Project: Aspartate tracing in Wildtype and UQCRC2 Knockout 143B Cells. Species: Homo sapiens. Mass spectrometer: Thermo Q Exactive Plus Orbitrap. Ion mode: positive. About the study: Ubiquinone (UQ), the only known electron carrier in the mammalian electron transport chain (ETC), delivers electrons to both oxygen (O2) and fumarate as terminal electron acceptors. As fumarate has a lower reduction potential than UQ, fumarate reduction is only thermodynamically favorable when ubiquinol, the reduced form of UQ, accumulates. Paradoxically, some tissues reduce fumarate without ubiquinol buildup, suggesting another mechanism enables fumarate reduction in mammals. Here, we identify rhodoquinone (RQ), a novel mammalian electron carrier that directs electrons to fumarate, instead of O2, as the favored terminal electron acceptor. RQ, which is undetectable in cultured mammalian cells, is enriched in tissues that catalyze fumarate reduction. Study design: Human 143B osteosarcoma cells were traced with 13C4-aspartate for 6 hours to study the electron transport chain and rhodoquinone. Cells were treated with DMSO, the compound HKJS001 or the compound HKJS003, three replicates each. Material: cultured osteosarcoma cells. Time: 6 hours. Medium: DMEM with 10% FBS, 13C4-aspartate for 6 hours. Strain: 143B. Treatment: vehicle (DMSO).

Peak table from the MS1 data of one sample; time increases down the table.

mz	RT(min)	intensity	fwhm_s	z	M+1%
609.378	0.54	2.4e4	13	-	-
612.182	0.56	4.2e4	19	-	-
126.066	0.56	3.6e4	7	-	-
328.233	0.56	3.5e4	12	-	-
82.066	0.56	3.1e4	13	-	-
176.107	0.56	2.7e4	6	-	-
115.054	0.58	3.3e4	19	-	-
215.143	0.61	4.7e4	17	-	-
127.112	0.61	4.0e4	55	-	-
484.384	0.61	3.8e4	16	-	-
117.960	0.63	3.2e4	18	-	-
76.076	0.63	2.9e4	16	-	-
141.983	0.66	4.2e4	64	-	-
196.118	0.66	3.8e4	67	-	-
528.409	0.66	3.6e4	22	-	-
186.149	0.66	3.6e4	66	-	-
88.079	0.68	6.0e4	10	-	-
193.002	0.68	5.8e4	64	-	-
99.056	0.68	4.1e4	54	-	-
209.154	0.68	4.0e4	38	-	-
930.845	0.68	3.9e4	6	-	-
220.206	0.68	3.4e4	9	-	-
209.013	0.68	3.3e4	28	-	-
165.091	0.68	2.9e4	20	-	-
207.017	0.71	9.9e4	66	-	-
220.169	0.71	4.4e4	13	-	-
126.055	0.71	4.3e4	60	-	-
672.409	0.71	3.7e4	34	-	-
305.157	0.71	3.4e4	26	-	-
700.425	0.71	3.3e4	12	-	-
121.101	0.71	3.3e4	29	-	-
264.195	0.71	3.2e4	10	-	-
202.107	0.73	3.6e4	36	-	-
848.513	0.73	3.6e4	48	-	-
663.452	0.73	3.3e4	32	-	-
235.117	0.73	3.2e4	12	-	-
879.818	0.73	3.1e4	15	-	-
208.181	0.75	4.5e4	15	-	-
270.214	0.75	4.4e4	69	-	-
163.123	0.75	4.3e4	31	-	-
155.118	0.75	4.1e4	16	-	-
134.071	0.75	4.0e4	38	-	-
214.253	0.75	3.8e4	29	-	-
173.155	0.75	3.8e4	15	-	-
166.097	0.75	3.8e4	23	-	-
222.149	0.75	3.7e4	15	-	-
851.786	0.75	3.7e4	26	-	-
267.143	0.75	3.1e4	7	-	-
213.123	0.75	2.9e4	9	-	-
224.128	0.78	4.7e4	52	-	-
235.080	0.78	4.5e4	35	-	-
162.091	0.78	3.8e4	19	-	-
223.169	0.78	3.8e4	61	-	-
158.129	0.78	3.8e4	22	-	-
159.157	0.78	3.8e4	44	-	-
905.832	0.78	3.1e4	10	-	-
445.164	0.80	4.5e4	52	-	-
193.159	0.80	3.4e4	31	-	-
134.060	0.80	3.3e4	13	-	-
877.802	0.80	3.3e4	23	-	-
260.193	0.83	4.5e4	55	-	-
520.332	0.83	3.6e4	63	-	-
234.185	0.83	3.4e4	61	-	-
114.066	0.83	3.3e4	25	-	-
364.226	0.83	2.8e4	23	-	-
212.087	0.85	1.0e5	36	-	-
139.050	0.85	5.1e4	67	-	-
848.767	0.85	4.6e4	52	-	-
761.219	0.85	4.1e4	48	-	-
151.075	0.85	3.4e4	15	-	-
126.066	0.85	3.1e4	16	-	-
435.167	0.90	1.2e5	7	-	-
423.182	0.90	5.9e4	64	-	-
130.164	0.90	4.2e4	20	-	-
484.383	0.90	3.8e4	7	-	-
212.164	0.90	3.8e4	16	-	-
125.096	0.90	3.2e4	20	-	-
122.060	0.90	3.1e4	16	-	-
106.086	0.92	3.6e4	22	-	-
89.073	0.92	3.6e4	17	-	-
187.107	0.92	3.3e4	22	-	-
157.097	0.92	3.0e4	26	-	-
230.248	0.92	3.0e4	39	-	-
930.845	0.95	3.2e4	12	-	-
199.170	0.97	2.8e4	19	-	-
125.082	0.97	2.8e4	7	-	-
543.340	1.00	4.5e4	36	-	-
864.798	1.00	3.7e4	20	-	-
212.081	1.00	2.8e4	15	-	-
212.105	1.02	6.6e4	15	-	-
615.454	1.02	6.1e4	23	-	-
130.050	1.02	4.1e4	20	-	-
282.154	1.02	3.6e4	10	-	-
587.366	1.05	4.0e4	19	-	-
85.076	1.05	4.0e4	13	-	-
521.326	1.05	3.7e4	23	-	-
165.102	1.05	3.5e4	55	-	-
122.071	1.05	3.4e4	25	-	-
637.467	1.05	3.2e4	15	-	-
173.155	1.05	3.2e4	25	-	-
192.102	1.05	2.8e4	15	-	-
458.383	1.07	4.1e4	29	-	-
187.096	1.07	3.9e4	74	-	-
166.097	1.07	3.4e4	20	-	-
262.180	1.09	3.4e4	7	-	-
660.486	1.09	3.3e4	12	-	-
235.205	1.09	3.2e4	16	-	-
408.253	1.09	3.0e4	10	-	-
115.112	1.12	4.4e4	73	-	-
155.118	1.12	3.3e4	25	-	-
214.180	1.12	3.3e4	20	-	-
151.075	1.12	3.2e4	16	-	-
930.844	1.12	3.0e4	9	-	-
171.157	1.14	6.9e4	74	-	-
88.079	1.14	6.8e4	19	-	-
130.164	1.14	4.9e4	15	-	-
249.185	1.14	3.6e4	31	-	-
227.128	1.14	3.5e4	15	-	-
145.985	1.17	9.5e4	12	-	-
437.164	1.17	6.2e4	19	-	-
222.185	1.17	4.7e4	32	-	-
904.829	1.17	4.4e4	61	-	-
295.226	1.17	3.2e4	12	-	-
195.138	1.17	3.2e4	19	-	-
212.106	1.19	7.4e4	19	-	-
206.154	1.19	4.2e4	13	-	-
232.190	1.19	3.8e4	16	-	-
74.099	1.22	9.2e4	17	-	-
760.461	1.22	4.2e4	32	-	-
151.112	1.22	3.0e4	28	-	-
156.981	1.22	2.5e4	12	-	-
148.076	1.24	3.6e4	57	-	-
162.091	1.24	3.6e4	13	-	-
128.954	1.24	3.4e4	15	-	-
628.383	1.24	3.3e4	12	-	-
290.074	1.29	5.9e4	57	-	-
452.279	1.29	4.9e4	29	-	-
202.122	1.29	4.5e4	55	-	-
253.216	1.29	4.3e4	57	-	-
149.013	1.29	3.9e4	28	-	-
129.139	1.31	2.5e5	7	-	-
127.123	1.31	2.5e5	6	-	-
198.106	1.31	1.5e5	28	-	-
161.107	1.31	7.2e4	22	-	-
384.222	1.31	5.4e4	16	-	-
169.086	1.31	4.6e4	42	-	-
244.181	1.31	4.4e4	15	-	-
220.169	1.31	4.3e4	31	-	-
132.166	1.31	3.8e4	23	-	-
212.212	1.31	3.6e4	6	-	-
198.149	1.31	3.4e4	25	-	-
212.085	1.34	6.5e4	19	-	-
130.164	1.36	5.5e4	16	-	-
304.190	1.36	4.5e4	10	-	-
385.273	1.39	2.6e5	7	-	-
577.519	1.39	2.2e5	7	-	-
788.545	1.39	1.6e5	9	1	44
885.547	1.39	1.4e5	6	-	-
876.559	1.39	7.7e4	6	-	-
902.574	1.41	2.7e5	9	1	55
492.323	1.41	2.7e5	7	1	30
887.562	1.41	2.2e5	7	1	48
339.289	1.41	2.2e5	7	-	-
836.543	1.41	2.1e5	7	1	46
334.478	1.41	2.1e5	6	-	-
536.503	1.41	1.9e5	6	-	-
840.573	1.41	1.7e5	9	1	50
762.529	1.41	1.7e5	6	-	-
430.277	1.41	1.6e5	6	-	-
334.729	1.41	1.6e5	6	-	-
445.635	1.41	1.4e5	6	3	75
389.253	1.41	1.4e5	9	-	-
603.535	1.41	1.4e5	7	-	-
560.386	1.41	1.3e5	7	-	-
313.274	1.41	1.3e5	7	-	-
599.503	1.41	1.3e5	9	-	-
359.733	1.41	1.1e5	9	-	-
812.544	1.41	1.1e5	7	-	-
362.986	1.41	1.0e5	9	-	-
548.386	1.41	1.0e5	6	-	-
549.416	1.41	9.5e4	9	-	-
344.624	1.41	8.1e4	6	-	-
880.585	1.43	2.4e5	7	1	62
487.297	1.43	2.1e5	9	-	-
431.384	1.43	2.1e5	10	-	-
81.394	1.43	2.0e5	6	-	-
84.284	1.43	2.0e5	13	-	-
878.569	1.43	1.7e5	10	1	48
89.618	1.43	1.6e5	6	-	-
531.407	1.43	1.6e5	9	-	-
350.206	1.43	1.6e5	9	-	-
464.373	1.43	1.6e5	9	-	-
369.351	1.43	1.6e5	22	-	-
478.352	1.43	1.5e5	7	-	-
764.522	1.43	1.5e5	13	1	70
828.552	1.43	1.3e5	7	-	-
371.101	1.43	1.1e5	13	-	-
574.365	1.43	1.1e5	6	-	-
359.482	1.43	1.1e5	9	-	-
571.429	1.43	9.9e4	7	-	-
